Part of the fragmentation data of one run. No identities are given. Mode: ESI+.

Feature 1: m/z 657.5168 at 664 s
315.161	6
317.177	100
318.180	18
319.185	3
343.194	4
345.209	4
371.256	4
373.238	4
380.250	4
389.259	3
438.294	4
447.300	4
467.321	4
505.339	6
563.382	4
621.435	5
654.547	19
655.508	15
657.515	51

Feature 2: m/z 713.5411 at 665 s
223.095	4
385.201	3
385.240	6
387.383	3
399.223	18
400.220	6
401.235	97
402.240	25
403.241	10
404.252	4
427.251	6
429.269	7
429.303	4
431.278	7
454.308	3
648.116	6
648.452	7
648.786	5
691.816	3
692.147	3
709.762	3
710.000	10
710.253	8
710.498	17
710.602	12
710.745	8
710.833	4
710.997	6
711.078	3
711.269	4
711.417	5
711.519	42
711.827	15
713.544	100

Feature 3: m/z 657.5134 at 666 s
315.161	3
317.177	100
318.180	20
373.244	3
447.298	4
505.338	3
563.385	4
621.426	3
654.545	14
655.516	8
655.541	8
657.514	46

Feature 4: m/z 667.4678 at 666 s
226.954	3
383.224	9
384.231	3
387.260	7
648.117	98
648.451	88
648.788	53
649.121	20
649.458	7
664.480	10
664.543	7
664.606	12
665.488	9
665.565	26
667.465	100

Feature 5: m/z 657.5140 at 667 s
317.177	100
318.181	22
373.240	5
654.542	18
655.507	8
655.544	10
657.514	41

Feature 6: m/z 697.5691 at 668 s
226.955	8
361.202	2
383.223	7
385.206	2
385.243	5
387.222	3
389.234	2
399.224	2
401.242	2
403.259	2
411.258	4
412.262	3
413.278	3
415.286	2
441.301	2
562.524	7
613.528	2
614.535	3
627.497	2
630.587	7
631.592	3
648.450	4
648.782	4
649.117	4
678.597	7
680.487	2
680.989	3
694.516	3
694.564	4
694.985	10
695.237	19
695.490	24
695.533	20
695.738	10
695.990	13
697.567	100

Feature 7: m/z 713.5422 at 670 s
399.219	6
401.235	100
402.239	26
403.250	5
429.269	3
667.462	4
667.799	6
709.743	3
709.993	3
710.246	4
710.502	7
710.607	6
710.731	3
710.978	3
711.153	4
711.245	3
711.525	14
711.823	6
713.541	86

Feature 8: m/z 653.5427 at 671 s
121.104	3
177.166	2
226.955	4
247.245	5
265.257	13
311.297	12
313.144	2
315.160	8
316.168	3
317.176	58
318.179	7
337.109	65
338.112	13
339.114	2
367.231	3
373.237	3
586.527	3
650.126	3
650.465	4
650.547	5
651.339	2
651.454	39
651.525	14
651.705	29
651.955	40
653.542	100

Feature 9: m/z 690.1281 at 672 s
403.249	5
404.257	3
648.109	3
666.799	3
667.131	4
667.463	92
667.797	100
668.132	68
668.467	32
668.800	12
687.524	24
688.526	11

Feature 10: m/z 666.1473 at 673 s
226.955	10
380.338	10
383.226	10
389.255	13
409.274	12
438.300	17
447.295	14
463.356	17
464.364	11
467.315	10
496.340	13
563.380	12
648.112	19
648.449	17
662.595	89
662.949	10
663.201	14
663.471	64
663.546	47
663.597	100
664.480	35
664.539	19
664.606	42

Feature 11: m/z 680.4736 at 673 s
175.136	4
226.953	4
337.110	55
338.113	6
345.207	4
365.140	100
366.144	17
367.145	6
389.254	6
409.275	4
438.293	4
438.792	4
447.298	13
467.309	4
496.333	4
505.340	8
563.386	6
613.524	17
614.526	6
621.422	8
622.429	5
677.481	10
677.551	12
678.466	4
678.538	8
678.591	11
678.704	4
680.474	29

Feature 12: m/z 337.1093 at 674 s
335.189	32
337.111	100

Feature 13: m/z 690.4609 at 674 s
379.289	7
403.248	6
667.464	92
667.799	100
668.133	58
668.467	29
668.799	15
669.135	4
687.527	17
688.530	6

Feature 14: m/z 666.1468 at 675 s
351.229	11
389.255	17
409.269	18
438.293	20
438.796	12
447.299	23
463.361	24
467.317	18
496.337	13
505.342	15
621.425	14
648.117	14
662.594	100
662.954	12
663.471	71
663.536	41
663.596	92
664.479	23
664.546	27
664.606	43

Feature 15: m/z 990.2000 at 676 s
157.123	1
226.968	1
447.296	1
563.390	1
621.420	1
737.514	1
738.510	1
911.633	1
987.232	1
987.706	1
988.675	1
990.200	100

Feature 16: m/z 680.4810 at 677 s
117.093	7
157.104	6
175.138	5
233.180	4
313.201	7
331.215	6
337.109	47
338.114	7
365.140	100
366.145	22
380.254	7
389.257	15
409.269	12
438.295	9
438.803	6
447.298	16
467.313	8
496.336	7
505.341	22
525.357	4
563.383	20
613.523	20
614.530	8
621.426	14
622.429	8
677.126	6
677.450	6
677.522	9
677.602	7
678.503	4
678.588	9
680.474	39

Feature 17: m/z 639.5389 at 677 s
283.264	3
311.302	3
315.157	5
317.180	3
327.195	3
329.247	9
333.278	5
636.473	3
636.578	90
637.579	51
639.538	100

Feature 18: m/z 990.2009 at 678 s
621.423	1
737.514	1
796.552	1
853.589	1
988.690	1
990.202	100

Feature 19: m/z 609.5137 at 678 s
158.965	2
174.133	2
226.951	2
265.256	3
303.234	18
311.299	3
325.215	4
327.231	7
329.208	2
331.263	3
333.280	29
334.282	5
589.464	2
606.431	4
606.481	4
606.550	4
607.362	2
607.465	12
607.527	13
607.934	3
609.514	100

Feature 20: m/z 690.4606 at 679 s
379.287	4
667.463	97
667.797	100
668.133	71
668.468	36
668.801	13
669.136	4
686.448	14
686.813	5
687.144	6
687.349	3
687.450	99
688.452	21
688.520	3

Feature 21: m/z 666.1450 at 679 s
117.091	23
380.254	36
389.255	35
409.274	27
438.294	30
439.209	22
447.298	40
467.311	26
495.274	76
496.275	34
496.334	36
505.339	28
551.336	61
552.338	20
563.386	40
607.395	35
608.402	24
621.426	32
662.593	95
662.949	21
663.207	32
663.473	94
663.541	34
663.597	100
664.470	51
664.595	40

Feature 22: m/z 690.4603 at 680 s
379.288	3
667.462	86
667.797	87
668.132	62
668.467	29
668.801	11
669.132	3
686.446	14
686.807	6
687.142	8
687.450	100
687.813	3
688.450	20

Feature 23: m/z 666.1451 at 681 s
380.251	26
389.254	25
409.272	35
438.293	31
438.791	22
439.211	26
447.295	33
467.314	31
467.814	24
495.271	95
496.277	41
496.338	23
505.338	36
551.333	54
552.340	26
563.380	26
607.404	44
608.395	26
621.420	40
662.593	80
663.200	28
663.469	100
663.595	80
664.474	51
664.598	36

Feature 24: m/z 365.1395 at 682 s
90.976	47
158.965	25
226.955	9
243.102	12
363.219	6
365.140	100

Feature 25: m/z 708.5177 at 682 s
365.139	78
366.146	13
399.219	10
401.231	37
495.271	49
496.275	23
551.333	80
552.332	33
553.339	9
575.514	9
607.395	81
608.400	40
639.541	13
640.534	9
663.460	100
664.464	44
667.463	96
667.797	96
668.135	64
668.466	17
686.806	51
687.146	36
687.479	19
695.712	10
705.429	10
705.485	11
705.534	10
705.587	26
706.486	21
706.598	18
706.744	8
708.516	50

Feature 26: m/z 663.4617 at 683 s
117.093	17
331.212	22
351.229	19
380.249	40
389.255	35
409.269	47
409.777	22
438.294	46
438.796	26
439.205	23
447.298	53
467.311	52
467.819	28
495.270	100
496.271	30
496.335	35
505.338	31
525.360	32
551.334	72
552.336	29
554.375	27
563.379	24
607.396	52
608.393	20
621.427	27
663.469	90

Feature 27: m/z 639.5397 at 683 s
158.967	4
233.083	3
283.265	7
301.181	14
329.248	8
330.246	6
333.281	7
365.141	3
380.335	4
575.508	3
636.478	3
636.577	67
637.437	4
637.582	40
639.536	100

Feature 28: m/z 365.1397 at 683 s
90.977	42
105.034	3
158.965	29
161.018	3
226.955	15
363.181	4
363.208	7
365.138	100

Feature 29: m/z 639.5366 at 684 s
233.074	3
265.970	2
283.267	5
301.183	14
302.182	2
311.299	3
327.205	2
329.206	3
329.245	10
333.280	5
380.339	5
395.374	2
636.454	5
636.577	69
637.444	3
637.580	37
639.539	100

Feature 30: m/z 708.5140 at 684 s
226.955	13
365.141	100
366.147	18
399.215	11
401.229	12
495.269	30
496.279	9
551.331	29
552.339	16
607.400	34
608.401	18
641.451	8
663.458	39
664.467	11
665.456	7
667.460	57
667.798	52
668.128	38
668.462	19
686.138	21
686.481	13
686.812	54
687.146	66
687.478	29
687.813	17
695.239	6
695.489	6
705.425	11
705.566	17
705.608	18
705.934	10
706.440	7
706.495	11
706.616	18
706.979	7

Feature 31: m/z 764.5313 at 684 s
101.072	62
102.072	4
158.965	5
216.924	4
226.953	11
351.221	5
362.926	3
630.551	5
667.453	3
701.511	13
743.975	3
744.258	5
761.534	5
761.589	7
762.545	7
762.633	7
762.746	5
764.534	100

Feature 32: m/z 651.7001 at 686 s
158.964	3
226.953	8
243.945	4
311.300	3
337.108	100
338.111	21
343.226	3
365.216	10
648.114	4
648.387	3
648.452	7
648.560	14
648.780	6
649.109	4
649.444	8
649.495	9
649.552	7
651.701	56

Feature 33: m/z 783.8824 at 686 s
124.091	1
445.236	2
469.255	1
486.273	2
496.848	1
667.803	2
716.521	2
717.532	2
764.199	2
764.543	5
764.860	3
765.205	3
765.518	2
769.272	2
769.526	4
779.862	2
780.029	4
780.210	4
780.278	6
780.532	11
780.780	4
780.884	2
781.026	3
781.208	2
781.279	2
781.606	12
781.808	1
781.862	1
783.883	100

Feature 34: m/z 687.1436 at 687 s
379.285	3
403.249	7
667.462	36
667.797	36
668.131	21
668.466	9
668.802	2
685.442	74
685.528	4
687.143	100

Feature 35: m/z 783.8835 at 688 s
226.955	2
445.243	2
467.812	1
469.303	2
471.311	2
486.274	1
525.356	2
650.572	2
716.521	3
717.533	1
764.203	1
764.537	3
764.864	3
765.772	1
769.010	2
769.262	2
769.521	2
780.032	2
780.199	4
780.280	3
780.531	6
780.782	4
781.024	3
781.283	2
781.560	7
781.610	8
781.814	1
782.055	2
782.289	2
783.880	100

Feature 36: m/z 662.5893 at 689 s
226.952	3
267.122	5
319.191	44
320.196	11
375.255	5
380.248	3
380.341	2
389.252	4
400.269	2
409.271	4
438.292	5
447.295	3
467.308	3
467.814	3
496.327	3
505.339	3
525.358	3
525.869	2
554.378	3
563.382	2
612.427	2
621.426	3
659.527	19
660.436	2
660.528	10
662.593	100

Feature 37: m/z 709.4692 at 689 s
365.140	64
366.144	13
399.219	8
401.228	5
403.238	3
575.507	3
667.466	12
667.796	8
668.133	7
686.134	4
686.464	4
686.810	78
687.142	100
687.477	73
687.815	21
688.144	10
706.478	4
706.612	7
707.497	33
707.583	5
707.616	5
707.723	5

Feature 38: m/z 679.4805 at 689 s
157.106	3
158.966	3
175.135	4
186.126	4
337.109	55
338.111	10
365.139	100
366.142	21
380.258	5
389.256	9
409.269	6
438.287	8
447.298	7
467.316	10
467.817	4
496.335	4
496.835	4
505.334	5
563.381	7
583.404	3
612.419	3
615.444	3
621.421	7
676.539	8
676.572	8
676.790	25
677.127	29
677.465	24
677.563	9
677.800	4

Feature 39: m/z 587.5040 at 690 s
226.953	2
305.250	3
331.268	2
584.544	5
585.483	4
585.558	5
587.508	100

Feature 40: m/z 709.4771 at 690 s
365.140	54
366.141	11
399.219	10
401.236	7
667.471	5
667.793	7
668.129	4
686.140	6
686.466	5
686.812	96
687.142	100
687.393	3
687.480	69
687.812	34
688.149	9
706.597	4
707.499	26
707.732	4

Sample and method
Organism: Homo sapiens
MS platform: impact
Sample: extract: methanol-water (1:1); clinical group: type 1 diabetes; method: C18 reverse phase, positive ESI, Bruker Maxis Impact; material: feces
Title: SEED Grants - - Fecal
